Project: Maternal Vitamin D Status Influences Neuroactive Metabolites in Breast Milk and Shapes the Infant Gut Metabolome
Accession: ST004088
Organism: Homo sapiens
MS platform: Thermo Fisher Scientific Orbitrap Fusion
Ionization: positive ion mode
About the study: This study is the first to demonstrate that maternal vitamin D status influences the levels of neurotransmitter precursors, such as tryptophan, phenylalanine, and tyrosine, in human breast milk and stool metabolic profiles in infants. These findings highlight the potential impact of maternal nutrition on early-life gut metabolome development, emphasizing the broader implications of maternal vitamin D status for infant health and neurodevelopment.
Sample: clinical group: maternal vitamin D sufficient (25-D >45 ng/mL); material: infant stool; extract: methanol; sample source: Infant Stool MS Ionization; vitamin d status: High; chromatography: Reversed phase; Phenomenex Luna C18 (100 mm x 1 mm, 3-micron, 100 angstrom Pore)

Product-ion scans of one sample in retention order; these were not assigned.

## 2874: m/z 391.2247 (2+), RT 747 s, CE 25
BEGIN PEAKS
• 87.0441;2
• 89.0597;14
• 95.0491;2
• 99.0439;1
• 107.0703;2
• 111.0440;5
• 113.0596;2
• 131.0698;1
• 133.0858;19
• 137.0597;1
• 149.0232;100
• 150.0264;5
• 151.0963;5
• 155.0701;5
• 167.0338;21
• 173.5434;4
• 177.1121;3
• 195.1226;4
• 199.0964;7
• 202.0777;2
• 239.1494;2
• 243.1225;5
• 250.1411;2
• 279.1598;3
• 283.1756;2
• 287.1490;4
• 294.1668;2
• 327.2013;1
• 331.1753;2
• 369.2115;2
• 375.2003;1
• 391.2258;5
• 605.3389;2
• 649.3636;2
• 650.3682;1
• 745.4880;1
END PEAKS

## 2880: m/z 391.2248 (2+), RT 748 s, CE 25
BEGIN PEAKS
• 87.0440;3
• 89.0597;12
• 95.0491;1
• 99.0440;1
• 107.0703;2
• 111.0440;5
• 113.0597;2
• 133.0859;15
• 134.0894;1
• 137.0596;2
• 145.9784;1
• 149.0232;100
• 150.0266;10
• 151.0965;3
• 155.0703;6
• 167.0339;20
• 173.5450;2
• 175.0961;2
• 177.1122;2
• 195.1227;5
• 199.0966;4
• 202.0777;3
• 239.1492;3
• 243.1225;4
• 250.1407;1
• 267.3412;2
• 279.1604;3
• 280.1620;1
• 283.1745;2
• 287.1495;3
• 327.2005;2
• 337.9016;1
• 371.7040;1
• 391.2250;3
• 640.3942;1
• 650.3682;2
END PEAKS

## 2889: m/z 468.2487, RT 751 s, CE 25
BEGIN PEAKS
• 202.0777;2
• 285.1597;4
• 343.1651;19
• 344.1729;100
• 345.1765;15
• 468.2490;61
END PEAKS

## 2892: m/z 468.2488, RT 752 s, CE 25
BEGIN PEAKS
• 202.0777;3
• 255.0809;1
• 285.1598;6
• 343.1650;19
• 344.1729;100
• 345.1762;43
• 346.1788;5
• 468.2493;66
END PEAKS

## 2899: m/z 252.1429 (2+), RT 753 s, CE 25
BEGIN PEAKS
• 81.0702;34
• 81.7690;28
• 85.0284;56
• 88.0393;100
• 106.7440;33
• 115.1465;34
• 124.6931;33
• 150.9315;35
• 150.9424;36
• 162.1125;67
• 169.1049;65
• 190.6696;30
• 191.6337;45
• 197.5418;34
• 202.0777;96
• 231.2172;32
• 252.1445;64
• 310.4155;29
• 331.1418;35
• 346.8612;32
• 392.1515;29
• 416.2470;66
• 478.9845;31
END PEAKS

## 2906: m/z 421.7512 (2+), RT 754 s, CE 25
BEGIN PEAKS
• 89.0597;42
• 108.3260;6
• 111.0439;8
• 116.0426;5
• 124.3664;6
• 124.8660;7
• 127.0512;7
• 128.2709;6
• 130.2265;6
• 133.0858;67
• 142.9716;7
• 143.8487;6
• 150.9348;9
• 150.9474;7
• 151.0965;9
• 152.8807;6
• 155.0703;11
• 157.3862;6
• 161.9986;7
• 163.9218;7
• 172.4223;7
• 173.5455;11
• 177.1118;20
• 187.2942;7
• 195.1223;15
• 198.4255;10
• 202.0777;23
• 243.1233;8
• 272.1546;13
• 276.8600;7
• 301.5999;8
• 367.1128;9
• 413.2391;100
• 413.7410;26
• 419.2323;8
• 704.4398;9
END PEAKS

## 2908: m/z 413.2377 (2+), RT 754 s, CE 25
BEGIN PEAKS
• 89.0597;80
• 95.0490;7
• 99.0440;8
• 111.0440;25
• 113.0595;9
• 129.0544;8
• 133.0858;100
• 137.0596;8
• 151.0964;26
• 155.0702;21
• 175.0965;10
• 177.1121;23
• 195.1226;29
• 199.0965;31
• 202.0777;6
• 206.1149;6
• 219.1229;7
• 228.1286;8
• 239.1491;21
• 243.1227;34
• 250.1413;11
• 272.1545;13
• 283.1751;15
• 287.1490;19
• 294.1671;7
• 327.2017;9
• 331.1756;11
• 338.1944;7
• 369.2130;8
• 375.2018;6
• 391.2252;6
• 413.2392;59
• 605.3394;9
• 649.3655;18
• 693.3918;18
• 694.3951;6
END PEAKS

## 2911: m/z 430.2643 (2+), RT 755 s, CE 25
BEGIN PEAKS
• 98.9839;4
• 111.0439;6
• 111.5874;3
• 124.7080;4
• 131.4653;4
• 133.0858;48
• 151.0963;7
• 155.0699;7
• 173.5441;4
• 177.1119;10
• 195.1229;11
• 197.8702;5
• 199.0968;6
• 202.0777;13
• 204.1571;4
• 208.9532;5
• 238.1942;5
• 243.1225;12
• 246.1665;5
• 264.9920;6
• 282.1822;4
• 287.1486;6
• 309.4193;5
• 327.2015;12
• 348.0948;8
• 369.2127;5
• 387.2150;5
• 405.3958;5
• 413.2390;100
• 413.7408;45
• 414.2429;13
• 421.7524;12
• 585.7380;5
END PEAKS

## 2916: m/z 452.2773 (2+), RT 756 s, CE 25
BEGIN PEAKS
• 107.0704;3
• 111.0440;6
• 114.5225;3
• 124.0757;3
• 133.0858;28
• 134.2121;3
• 140.5607;4
• 140.6787;3
• 150.9310;5
• 151.0962;10
• 155.0699;7
• 156.1443;4
• 160.7025;4
• 173.5448;8
• 174.1855;4
• 177.1121;10
• 195.1222;8
• 199.0967;7
• 202.0777;12
• 214.0787;5
• 220.7429;4
• 239.1489;7
• 241.2781;4
• 243.1220;11
• 283.1759;5
• 293.3366;4
• 331.1763;5
• 435.2524;100
• 435.7540;36
• 436.2548;18
• 443.7652;11
• 444.2660;6
• 446.6635;4
• 575.6282;5
• 593.8806;5
• 668.2302;5
END PEAKS

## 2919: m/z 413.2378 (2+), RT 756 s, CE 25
BEGIN PEAKS
• 89.0597;82
• 95.0491;5
• 99.0440;6
• 111.0441;23
• 113.0596;8
• 129.0545;7
• 131.0703;5
• 133.0858;100
• 134.0891;12
• 137.0598;11
• 151.0963;19
• 155.0702;20
• 165.6282;5
• 173.5436;8
• 175.0964;11
• 177.1120;25
• 195.1226;23
• 199.0964;25
• 202.0777;15
• 206.1139;7
• 228.1279;5
• 239.1485;11
• 243.1229;25
• 247.2263;5
• 283.1746;8
• 287.1492;21
• 327.2019;13
• 331.1756;8
• 360.7111;6
• 411.2228;6
• 413.2388;31
• 415.2539;7
• 438.8245;5
• 515.4624;5
• 762.1944;5
• 766.7304;6
END PEAKS

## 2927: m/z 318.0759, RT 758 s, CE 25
BEGIN PEAKS
• 64.3829;24
• 76.4144;21
• 114.6684;25
• 143.4199;25
• 173.5369;24
• 173.5442;100
• 173.5521;48
• 176.9457;23
• 186.1697;21
• 202.0777;69
• 297.6353;24
END PEAKS

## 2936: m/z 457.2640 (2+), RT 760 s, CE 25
BEGIN PEAKS
• 95.0492;5
• 99.0439;5
• 111.0440;16
• 113.0596;5
• 131.0702;8
• 133.0858;100
• 137.0596;9
• 151.0962;10
• 155.0701;20
• 173.5460;6
• 177.1121;27
• 195.1227;28
• 199.0965;19
• 202.0777;10
• 206.1153;5
• 221.1379;5
• 239.1492;26
• 243.1228;18
• 250.1410;9
• 261.1337;4
• 270.1230;4
• 283.1751;15
• 287.1491;17
• 294.1686;4
• 316.1803;4
• 327.2023;10
• 331.1759;12
• 354.6010;4
• 371.2279;5
• 413.2397;5
• 455.2498;5
• 457.2657;43
• 693.3911;6
• 737.4196;10
• 738.4206;6
• 781.4407;5
END PEAKS
